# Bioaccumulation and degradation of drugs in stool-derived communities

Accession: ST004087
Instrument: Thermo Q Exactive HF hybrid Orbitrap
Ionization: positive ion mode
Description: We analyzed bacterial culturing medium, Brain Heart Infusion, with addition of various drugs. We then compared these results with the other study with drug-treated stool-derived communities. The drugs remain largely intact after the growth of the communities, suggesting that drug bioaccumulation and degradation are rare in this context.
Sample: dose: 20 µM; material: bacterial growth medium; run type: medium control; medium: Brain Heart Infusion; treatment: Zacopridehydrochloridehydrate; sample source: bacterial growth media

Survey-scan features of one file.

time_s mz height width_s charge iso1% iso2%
75 69.0328 4.6e5 8 - - -
75 573.2432 3.8e5 7 - - -
75 120.0810 2.6e6 11 - - -
75 127.0391 1.6e6 8 - - -
75 231.1340 1.5e6 9 1 13 -
75 171.1492 8.6e5 92 - - -
75 177.1387 6.4e5 10 - - -
75 69.0340 3.5e5 9 - - -
75 242.0224 3.9e5 5 - - -
76 90.0554 2.4e6 7 - - -
76 311.0737 8.8e5 9 - - -
76 229.1383 7.5e5 5 - - -
76 260.1122 4.4e5 7 - - -
76 468.1779 3.3e5 14 - - -
76 166.0864 4.2e6 11 1 11 -
76 446.1959 1.3e6 14 1 30 -
76 239.1391 8.8e5 10 - - -
76 150.0584 5.3e5 28 - - -
76 146.0812 4.7e5 10 - - -
76 160.0970 4.1e5 7 - - -
76 210.1238 3.5e5 13 - - -
77 169.0584 2.1e6 5 - - -
77 207.1241 7.3e5 36 - - -
77 235.1078 4.1e5 7 - - -
77 293.1462 3.4e5 3 - - -
78 195.1129 1.2e6 7 1 12 -
78 140.0529 4.2e5 5 - - -
78 263.1056 4.0e5 11 - - -
78 224.0918 6.5e5 9 - - -
78 60.0450 3.0e6 9 - - -
78 132.0657 1.1e6 5 - - -
78 144.0656 6.0e5 7 - - -
78 227.0115 4.6e5 5 - - -
78 344.0541 4.6e5 4 - - -
79 342.2025 4.5e6 15 1 17 -
79 316.1867 1.3e6 17 - - -
79 228.0848 4.1e5 13 - - -
79 159.0917 4.9e5 8 - - -
79 102.0553 4.1e5 18 - - -
80 241.1547 2.1e6 8 1 15 -
80 168.0479 4.5e5 7 - - -
80 233.1284 3.3e5 15 - - -
80 223.1441 1.7e6 11 - - -
80 364.1850 5.0e5 11 - - -
80 202.1066 3.4e5 10 - - -
81 181.1336 1.7e6 14 1 12 -
81 251.1027 7.2e5 9 - - -
81 180.0880 6.0e5 9 - - -
81 168.1212 4.6e5 10 - - -
82 230.1024 1.7e6 44 - - -
82 338.1691 5.1e5 10 - - -
82 223.1078 3.7e5 12 - - -
82 324.1471 3.7e5 8 - - -
82 143.0816 4.6e5 7 - - -
82 252.1093 4.0e6 8 1 11 -
82 161.0922 3.0e6 6 1 7 -
82 201.1234 1.9e6 10 - - -
82 201.1023 1.9e6 9 - - -
82 397.2447 8.3e5 8 - - -
82 125.1075 7.9e5 7 - - -
82 184.0970 7.2e5 10 - - -
82 271.1654 7.0e5 14 - - -
82 169.1336 6.8e5 11 - - -
82 338.3418 4.7e5 45 - - -
82 292.1181 3.4e5 8 - - -
83 190.1075 1.6e6 8 - - -
83 197.0922 1.1e6 7 - - -
83 449.2373 9.3e5 12 - - -
83 136.0619 8.9e5 9 - - -
83 249.0845 7.2e5 5 - - -
83 257.1133 6.0e5 7 - - -
83 286.1763 3.8e5 13 - - -
83 268.1449 3.2e5 10 - - -
83 88.1125 3.4e6 2 - - -
83 115.0868 7.4e5 6 - - -
83 253.1912 4.8e5 12 - - -
83 153.0660 3.4e5 10 - - -
84 322.0487 1.4e6 6 1 14 -
84 507.1179 5.9e5 5 1 30 -
84 213.1233 1.1e6 19 1 13 -
84 172.0969 6.7e5 10 - - -
84 384.3473 6.2e5 45 - - -
85 316.1294 1.4e6 6 1 20 -
85 492.1180 9.8e5 5 1 28 -
85 250.0590 6.9e5 7 - - -
85 196.0799 4.9e5 8 - - -
85 565.5668 3.9e5 25 - - -
85 453.2709 3.8e5 29 - - -
85 445.1808 3.8e5 7 - - -
85 197.1730 2.5e6 118 - - -
85 246.1126 1.4e6 9 1 15 -
85 430.2668 7.1e5 9 - - -
85 273.1598 5.7e5 13 - - -
85 390.2023 4.8e5 8 - - -
85 360.2129 6.0e5 12 - - -
85 263.1504 5.3e5 18 - - -
85 128.0455 3.3e5 3 - - -
86 193.1337 9.9e5 12 - - -
86 299.0326 4.2e5 7 - - -
86 202.1802 4.0e5 19 - - -
86 435.2216 1.5e6 10 - - -
86 142.0976 8.4e5 8 - - -
86 127.0616 7.5e5 4 - - -
86 257.1496 4.5e5 18 - - -
86 254.1024 4.0e5 5 - - -
87 413.2396 1.8e6 13 1 23 -
87 222.0874 5.0e5 10 - - -
87 195.0766 4.5e6 8 - - -
87 159.0846 2.2e6 7 - - -
87 128.0455 4.1e5 4 - - -
87 128.0820 3.2e6 7 1 6 -
87 110.0352 8.3e5 7 - - -
87 177.1023 3.4e5 9 - - -
88 125.0711 4.2e6 36 1 7 -
88 215.1025 1.5e6 15 - - -
88 127.0616 8.7e5 4 - - -
88 353.0543 3.5e5 6 - - -
88 436.2250 3.3e5 9 - - -
88 206.0458 2.0e6 8 - - -
88 248.1026 1.1e6 9 - - -
88 240.0843 5.6e5 4 - - -
89 312.0278 1.1e6 7 - - -
89 222.0198 9.2e5 8 - - -
89 395.1596 5.2e5 5 - - -
89 417.1417 4.7e5 3 - - -
89 537.5354 3.6e5 38 - - -
89 218.1024 4.1e6 5 1 9 -
89 200.0918 1.3e6 13 - - -
89 267.0775 1.1e6 10 1 18 -
89 225.1598 1.1e6 12 - - -
89 158.1540 6.3e5 54 - - -
89 214.1076 5.4e5 11 - - -
89 244.1181 3.8e5 11 - - -
89 312.1344 2.0e6 11 1 11 -
89 218.0846 8.5e5 10 - - -
89 572.3080 7.5e5 10 1 35 -
89 307.1501 6.8e5 11 - - -
89 239.1754 6.4e5 13 - - -
89 454.2298 3.4e5 4 - - -
90 198.0874 7.3e5 7 - - -
90 186.0761 6.6e5 13 - - -
90 181.0608 1.0e6 7 - - -
91 104.1073 3.4e6 5 1 6 -
91 127.0391 1.1e6 9 - - -
91 178.0976 1.3e6 9 - - -
91 142.1227 1.1e6 11 - - -
92 104.1073 4.0e6 3 1 5 -
92 118.1228 1.8e6 7 - - -
92 150.0914 8.6e5 16 - - -
92 287.1635 6.4e5 5 - - -
92 428.1520 3.2e5 6 - - -
92 426.1906 7.5e5 6 1 30 -
93 130.0864 3.7e6 10 1 7 -
93 154.0863 3.2e6 9 - - -
93 191.0485 3.0e6 6 1 7 -
93 267.1452 2.9e6 9 1 16 -
93 94.0655 2.4e6 2 - - -
93 154.0975 1.9e6 5 1 9 -
93 194.1540 1.8e6 88 - - -
93 290.1533 1.8e6 7 1 16 -
93 145.0761 1.6e6 6 - - -
93 181.0972 1.5e6 8 - - -
93 332.2002 9.8e5 4 1 22 -
93 130.1227 9.7e5 7 - - -
93 229.1223 8.9e5 6 - - -
93 366.1849 8.9e5 4 1 22 -
93 312.1918 8.3e5 16 - - -
93 230.1400 5.6e5 30 - - -
93 134.0965 5.5e5 6 - - -
93 71.0860 5.0e5 7 - - -
93 183.0765 4.8e5 9 - - -
93 151.1230 4.5e5 9 - - -
93 558.2922 4.3e5 9 1 26 -
93 204.0867 4.2e5 8 - - -
93 61.2732 3.9e5 8 - - -
94 305.1528 5.9e5 4 - - -
94 256.1180 3.3e5 15 - - -
94 273.1234 4.4e5 6 - - -
94 227.1222 1.4e6 7 - - -
94 230.0481 1.3e6 6 - - -
94 101.1076 9.7e5 8 - - -
94 225.1233 8.3e5 12 - - -
94 228.1342 5.3e5 7 - - -
94 250.1286 3.7e5 7 - - -
94 323.1241 3.2e5 5 - - -
95 121.0762 1.9e6 5 1 10 -
95 98.0968 1.3e6 7 - - -
95 623.3398 6.0e5 7 1 36 -
95 316.1492 4.1e5 6 - - -
95 137.0588 3.6e6 2 - - -
95 144.1020 8.6e5 10 - - -
95 138.0914 8.2e5 8 - - -
95 217.1183 6.7e5 6 - - -
95 373.2446 4.7e5 5 - - -
95 224.9957 4.3e5 7 - - -
95 103.0545 3.5e5 7 - - -
95 457.2657 3.2e5 16 - - -
96 380.1498 1.5e6 3 1 21 -
96 211.1076 1.5e6 4 - - -
96 209.1284 7.8e5 9 - - -
